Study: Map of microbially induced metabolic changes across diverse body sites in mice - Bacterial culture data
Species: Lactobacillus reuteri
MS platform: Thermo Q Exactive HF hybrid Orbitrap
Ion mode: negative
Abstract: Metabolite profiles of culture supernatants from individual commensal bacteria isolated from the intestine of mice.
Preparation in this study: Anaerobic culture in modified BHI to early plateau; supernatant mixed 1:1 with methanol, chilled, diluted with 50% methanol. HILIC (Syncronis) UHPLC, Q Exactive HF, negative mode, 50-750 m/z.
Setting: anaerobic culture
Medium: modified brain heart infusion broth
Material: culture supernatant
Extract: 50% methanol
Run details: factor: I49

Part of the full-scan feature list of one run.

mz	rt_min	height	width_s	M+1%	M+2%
109.933	1.73	1.3e4	25	-	-
117.042	1.74	1.1e5	3	-	-
116.995	1.74	8.6e4	3	-	-
117.008	1.74	1.9e4	3	-	-
117.009	1.74	1.4e4	9	-	-
83.930	1.74	1.3e4	17	-	-
116.996	1.75	4.2e4	3	-	-
117.028	1.75	1.8e4	3	-	-
117.011	1.75	1.6e4	3	-	-
117.011	1.75	1.6e4	6	-	-
137.891	1.75	1.4e4	44	-	-
116.995	1.76	8.8e4	4	-	-
100.952	1.76	4.1e4	6	10	-
93.009	1.76	2.5e4	9	-	-
117.042	1.77	1.1e5	3	-	-
116.035	1.77	7.3e4	11	5	-
273.977	1.77	2.2e4	12	-	-
100.012	1.77	1.7e4	14	-	-
257.946	1.77	1.5e4	14	-	-
116.996	1.78	9.8e4	3	-	-
277.859	1.78	8.5e4	14	4	-
185.006	1.78	4.6e4	22	-	-
215.037	1.78	3.1e4	28	-	-
171.830	1.78	2.5e4	14	-	-
173.828	1.78	1.5e4	13	-	-
241.883	1.78	1.5e4	12	-	-
98.024	1.78	1.3e4	12	-	-
100.926	1.78	1.3e4	5	-	-
117.043	1.79	9.5e4	3	6	-
169.834	1.81	3.6e4	17	-	-
115.896	1.81	1.2e4	2	-	-
167.836	1.82	1.0e5	17	-	-
135.894	1.82	5.1e4	56	-	-
100.914	1.82	2.5e4	3	-	-
155.939	1.82	1.5e4	101	-	-
169.833	1.83	9.2e4	17	-	-
279.856	1.83	7.6e4	14	6	34
273.000	1.83	6.2e4	13	11	-
214.949	1.83	5.5e4	12	-	-
171.831	1.83	3.7e4	16	-	-
288.964	1.83	2.2e4	12	-	-
100.952	1.84	3.3e4	3	-	-
227.012	1.84	3.1e4	7	-	-
83.025	1.84	3.0e4	7	-	-
215.936	1.84	1.2e4	11	-	-
174.977	1.85	1.8e4	19	-	-
96.960	1.85	1.6e4	13	-	-
134.864	1.86	6.9e4	14	-	-
136.862	1.86	2.9e4	14	-	-
296.966	1.86	2.5e4	13	-	-
226.801	1.86	1.3e4	15	-	-
117.008	1.87	1.7e4	5	-	-
117.010	1.87	1.6e4	6	-	-
279.008	1.87	1.4e4	14	-	-
298.964	1.87	1.2e4	13	-	-
116.995	1.88	1.1e5	7	-	-
117.027	1.88	1.6e4	6	-	-
317.967	1.88	1.4e4	10	-	-
199.941	1.90	6.6e4	15	-	-
226.071	1.90	6.2e4	8	12	-
235.917	1.90	5.6e4	10	5	29
134.865	1.90	4.8e4	5	-	-
284.930	1.90	3.9e4	18	10	-
100.926	1.90	1.3e4	6	-	-
117.042	1.91	9.6e4	6	-	-
116.996	1.91	6.0e4	4	6	-
144.029	1.91	3.3e4	10	-	-
100.914	1.92	2.3e4	9	-	-
117.029	1.92	1.7e4	5	-	-
100.040	1.92	1.6e4	9	-	-
83.025	1.93	4.1e4	4	-	-
155.865	1.94	2.6e4	16	-	-
153.868	1.96	4.1e4	17	-	-
133.050	1.96	1.8e4	17	-	-
139.001	1.97	5.5e4	23	-	-
144.066	1.98	7.4e4	15	5	-
75.008	1.98	3.5e4	10	-	-
527.249	1.98	3.2e4	22	32	-
117.043	1.98	1.4e4	10	-	-
85.999	1.98	1.2e4	26	-	-
177.040	1.98	1.2e4	11	-	-
146.927	1.99	1.7e4	12	-	-
224.016	1.99	1.6e4	24	-	-
83.025	2.03	5.3e4	6	-	-
312.835	2.04	9.5e4	17	21	5
234.819	2.04	6.5e4	23	-	-
200.858	2.06	1.1e5	64	-	-
201.858	2.06	2.3e4	53	-	-
236.816	2.06	1.8e4	23	-	-
235.819	2.06	1.4e4	26	-	-
146.938	2.06	1.3e4	17	-	-
328.808	2.07	2.3e4	17	24	16
117.055	2.08	4.5e4	5	-	-
230.102	2.08	2.7e4	10	14	-
173.925	2.08	1.9e4	36	-	-
190.928	2.08	1.7e4	17	-	-
244.847	2.10	3.3e4	39	-	-
209.066	2.10	1.3e4	44	-	-
163.060	2.10	1.2e4	38	-	-
212.055	2.11	2.6e4	3	11	-
226.119	2.12	7.8e4	27	-	-
227.103	2.12	4.6e4	12	7	-
115.897	2.12	1.8e4	8	-	-
212.055	2.15	3.1e4	5	-	-
192.066	2.17	3.5e4	10	10	-
190.050	2.18	2.7e4	10	11	-
115.943	2.21	1.9e4	9	-	-
186.933	2.21	1.2e4	16	-	-
187.021	2.22	6.6e4	17	6	-
261.058	2.22	3.5e4	10	10	-
119.059	2.22	1.7e4	8	-	-
219.959	2.22	1.4e4	12	-	-
117.919	2.23	7.6e4	38	-	-
101.024	2.23	3.8e4	15	5	-
100.914	2.23	2.1e4	24	-	-
115.897	2.23	1.8e4	15	-	-
146.927	2.23	1.6e4	15	-	-
361.160	2.25	2.9e4	14	-	-
239.076	2.26	3.4e4	10	-	-
204.050	2.26	2.2e4	16	-	-
367.110	2.26	2.1e4	13	-	-
357.165	2.26	1.7e4	19	-	-
452.213	2.26	1.6e4	13	-	-
316.024	2.26	1.3e4	14	-	-
345.129	2.27	4.1e4	13	16	-
119.010	2.27	1.8e4	11	-	-
473.163	2.27	1.5e4	13	-	-
325.012	2.28	3.0e4	13	12	-
119.058	2.28	2.1e4	9	-	-
115.943	2.28	1.7e4	19	-	-
451.181	2.31	7.6e4	11	-	-
226.084	2.31	1.7e4	17	-	-
467.212	2.32	7.4e4	13	21	-
489.194	2.32	1.7e4	14	-	-
181.097	2.32	1.2e4	16	-	-
259.074	2.35	2.8e4	17	-	-
483.244	2.35	2.0e4	15	27	-
452.185	2.35	1.7e4	11	-	-
171.040	2.35	1.5e4	15	-	-
293.074	2.37	3.6e4	17	12	-
141.019	2.37	2.0e4	10	-	-
85.066	2.37	1.7e4	14	-	-
309.105	2.37	1.5e4	25	-	-
310.103	2.37	1.4e4	18	-	-
100.926	2.37	1.2e4	3	-	-
83.025	2.39	5.6e4	21	-	-
326.134	2.39	1.9e4	22	15	-
332.085	2.39	1.4e4	18	-	-
213.993	2.44	2.2e4	29	-	-
328.060	2.45	1.9e4	14	-	-
199.058	2.46	1.3e4	16	-	-
85.066	2.47	2.1e4	19	-	-
343.149	2.50	6.1e4	16	17	-
68.014	2.51	7.5e4	48	-	-
89.008	2.51	1.3e4	5	-	-
206.081	2.52	8.2e4	13	12	-
230.995	2.52	2.5e4	28	-	-
264.980	2.52	1.5e4	14	-	-
286.014	2.54	5.2e4	13	11	3
89.040	2.56	3.1e4	5	-	-
319.998	2.56	2.8e4	15	14	-
202.107	2.58	7.7e4	15	-	-
89.008	2.58	4.3e4	4	-	-
231.047	2.58	1.2e4	21	-	-
89.040	2.59	5.6e4	3	-	-
147.044	2.59	4.7e4	25	10	-
89.008	2.60	2.3e4	3	-	-
103.040	2.61	9.7e4	28	-	-
89.008	2.64	7.2e4	3	-	-
119.050	2.64	1.8e4	30	-	-
89.018	2.64	1.2e4	4	-	-
88.040	2.65	1.1e5	13	-	-
89.039	2.65	7.8e4	4	-	-
83.025	2.65	7.6e4	16	-	-
69.009	2.65	1.2e4	7	-	-
192.066	2.66	1.1e5	17	-	-
89.040	2.66	6.5e4	4	-	-
89.040	2.67	7.6e4	2	-	-
89.008	2.67	6.6e4	4	-	-
89.017	2.67	1.6e4	4	-	-
191.057	2.67	1.4e4	9	-	-
100.914	2.69	1.8e4	6	-	-
89.008	2.70	1.1e5	4	-	-
100.926	2.70	1.7e4	3	-	-
229.118	2.70	1.4e4	16	-	-
89.006	2.71	1.6e4	4	-	-
89.040	2.72	5.5e4	3	-	-
89.017	2.72	1.5e4	3	-	-
89.008	2.73	5.8e4	5	-	-
89.019	2.73	1.6e4	6	-	-
89.042	2.74	1.7e4	3	-	-
89.009	2.76	1.0e5	3	-	-
89.030	2.76	2.6e4	7	-	-
89.031	2.76	2.4e4	6	-	-
89.017	2.76	1.8e4	3	-	-
89.019	2.76	1.7e4	5	-	-
89.017	2.76	1.5e4	8	-	-
190.017	2.77	4.3e4	11	6	-
89.006	2.77	1.4e4	3	-	-
89.040	2.78	8.0e4	2	-	-
